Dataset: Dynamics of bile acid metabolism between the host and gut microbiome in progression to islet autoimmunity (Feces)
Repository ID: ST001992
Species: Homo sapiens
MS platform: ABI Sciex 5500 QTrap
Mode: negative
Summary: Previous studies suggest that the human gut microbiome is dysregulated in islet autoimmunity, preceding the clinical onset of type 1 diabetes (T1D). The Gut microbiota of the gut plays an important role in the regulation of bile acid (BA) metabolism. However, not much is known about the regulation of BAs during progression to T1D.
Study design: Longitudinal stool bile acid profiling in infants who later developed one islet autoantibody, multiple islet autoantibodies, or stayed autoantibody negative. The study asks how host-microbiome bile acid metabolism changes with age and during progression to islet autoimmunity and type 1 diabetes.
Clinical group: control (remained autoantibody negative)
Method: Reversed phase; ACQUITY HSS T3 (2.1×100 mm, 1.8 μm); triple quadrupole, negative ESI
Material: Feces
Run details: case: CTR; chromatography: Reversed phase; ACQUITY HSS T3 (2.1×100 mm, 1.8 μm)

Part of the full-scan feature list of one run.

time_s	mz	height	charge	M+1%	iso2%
229	106.904	4.0e4	-	-	-
232	74.002	3.4e2	-	-	-
248	106.903	2.3e4	-	-	-
248	106.902	2.3e4	-	-	-
248	106.900	2.2e4	-	-	-
248	106.904	2.4e4	-	-	-
253	74.002	3.2e2	-	-	-
257	106.903	7.4e4	-	-	-
257	106.900	7.3e4	-	-	-
257	106.902	7.2e4	-	-	-
258	106.904	7.6e4	-	-	-
273	74.002	1.1e3	-	-	-
273	74.003	1.0e3	-	-	-
278	106.906	5.2e4	-	-	-
279	106.904	6.0e4	-	-	-
279	106.902	5.8e4	-	-	-
279	106.900	5.4e4	-	-	-
279	106.905	5.4e4	-	-	-
279	106.903	5.1e4	-	-	-
293	106.903	7.1e3	-	-	-
294	106.906	7.3e3	-	-	-
294	106.900	6.8e3	-	-	-
294	106.905	6.8e3	-	-	-
307	80.002	2.9e4	-	-	-
307	74.004	2.8e3	-	-	-
307	74.003	2.6e3	-	-	-
314	106.901	2.0e3	-	-	-
315	106.906	2.3e3	-	-	-
315	106.905	2.2e3	-	-	-
316	74.005	3.9e3	-	-	-
317	74.003	4.6e3	-	-	-
317	74.004	3.8e3	-	-	-
326	80.002	5.1e4	-	-	-
326	80.003	4.9e4	-	-	-
328	74.006	2.6e3	-	-	-
329	74.004	3.8e3	-	-	-
329	74.005	3.1e3	-	-	-
329	106.901	2.9e3	-	-	-
334	80.003	5.3e4	-	-	-
335	80.002	5.8e4	-	-	-
345	106.907	6.3e4	-	-	-
345	106.901	6.0e4	-	-	-
347	74.006	3.4e3	-	-	-
347	74.008	3.4e3	-	-	-
347	74.005	3.2e3	-	-	-
347	74.007	2.9e3	-	-	-
348	74.004	3.7e3	-	-	-
349	106.900	5.3e3	-	-	-
353	80.002	1.7e4	-	-	-
353	80.003	1.2e4	-	-	-
363	74.007	1.5e4	-	-	-
363	74.009	1.4e4	-	-	-
363	74.006	1.4e4	-	-	-
363	74.008	1.3e4	-	-	-
363	74.005	1.3e4	-	-	-
370	106.900	1.0e4	-	-	-
371	80.003	2.9e4	-	-	-
375	106.907	2.8e3	-	-	-
381	74.006	1.7e4	-	-	-
381	74.009	1.6e4	-	-	-
381	74.008	1.6e4	-	-	-
381	74.007	1.5e4	-	-	-
389	74.010	3.4e3	-	-	-
389	74.009	3.0e3	-	-	-
407	80.004	3.8e4	-	-	-
408	74.009	5.6e2	-	-	-
415	74.010	1.2e3	-	-	-
416	74.011	1.1e3	-	-	-
419	331.200	6.8e1	-	-	-
427	74.011	3.9e2	-	-	-
442	331.200	5.9e1	-	-	-
446	74.012	5.1e2	-	-	-
446	74.011	5.6e2	-	-	-
458	74.011	4.7e3	-	-	-
458	74.012	4.2e3	-	-	-
467	387.200	7.7e1	-	-	-
477	74.003	1.9e2	-	-	-
477	387.200	9.9e1	-	-	-
487	80.005	1.2e4	-	-	-
487	387.201	3.7e2	-	-	-
488	387.200	2.6e2	-	-	-
492	74.003	5.8e2	-	-	-
496	74.003	2.5e3	-	-	-
496	387.201	7.1e2	-	-	-
497	387.200	4.1e2	-	-	-
504	387.201	4.1e2	-	-	-
513	80.005	1.8e4	-	-	-
516	74.003	3.9e2	-	-	-
517	123.100	2.1e2	-	-	-
520	371.200	8.0e4	-	-	-
524	74.003	2.8e2	-	-	-
525	387.201	2.6e4	-	-	-
532	74.004	3.1e2	-	-	-
536	375.300	9.5e1	-	-	-
540	123.100	3.4e4	-	-	-
545	74.004	2.4e3	-	-	-
547	371.200	7.0e3	-	-	-
569	74.004	4.3e2	-	-	-
569	375.300	1.1e2	-	-	-
570	74.005	2.3e2	-	-	-
571	375.301	1.6e2	-	-	-
581	375.300	1.4e2	-	-	-
587	389.200	2.2e4	-	-	-
588	375.301	9.0e1	-	-	-
607	74.005	6.1e2	-	-	-
607	124.002	8.9e2	-	-	-
612	395.300	2.1e4	-	-	-
613	391.301	5.5e4	-	-	-
613	391.304	5.3e4	-	-	-
621	389.200	3.3e5	-	-	-
621	375.301	3.9e2	-	-	-
634	391.300	8.6e4	-	-	-
635	391.305	8.8e4	-	-	-
635	391.304	8.8e4	-	-	-
642	343.200	5.7e2	-	-	-
647	347.100	9.3e1	-	-	-
654	395.300	1.8e5	-	-	-
655	391.303	7.2e4	-	-	-
657	391.305	7.9e4	-	-	-
657	391.300	7.3e4	-	-	-
659	347.100	9.8e2	-	-	-
660	343.200	3.2e2	-	-	-
670	347.100	9.3e1	-	-	-
682	391.305	2.8e4	-	-	-
684	74.002	1.6e3	-	-	-
693	347.100	6.3e3	-	-	-
693	343.200	5.0e6	-	-	-
702	74.002	2.0e5	-	-	-
716	391.308	3.7e4	-	-	-
717	391.307	4.0e4	-	-	-
717	391.306	3.8e4	-	-	-
733	391.306	3.2e6	-	-	-
733	391.307	3.1e6	-	-	-
733	391.308	3.0e6	-	-	-
733	389.300	2.5e4	-	-	-
832	391.301	1.1e4	-	-	-
858	395.302	4.7e3	-	-	-
859	391.302	3.2e4	-	-	-
859	395.301	7.8e3	-	-	-
877	395.301	5.7e4	-	-	-
877	395.302	3.7e4	-	-	-
878	391.302	1.1e7	-	-	-
878	391.301	4.4e6	-	-	-
905	395.302	1.1e5	-	-	-
907	391.302	3.7e5	-	-	-
1069	379.300	1.6e5	-	-	-
1070	375.300	2.2e4	-	-	-
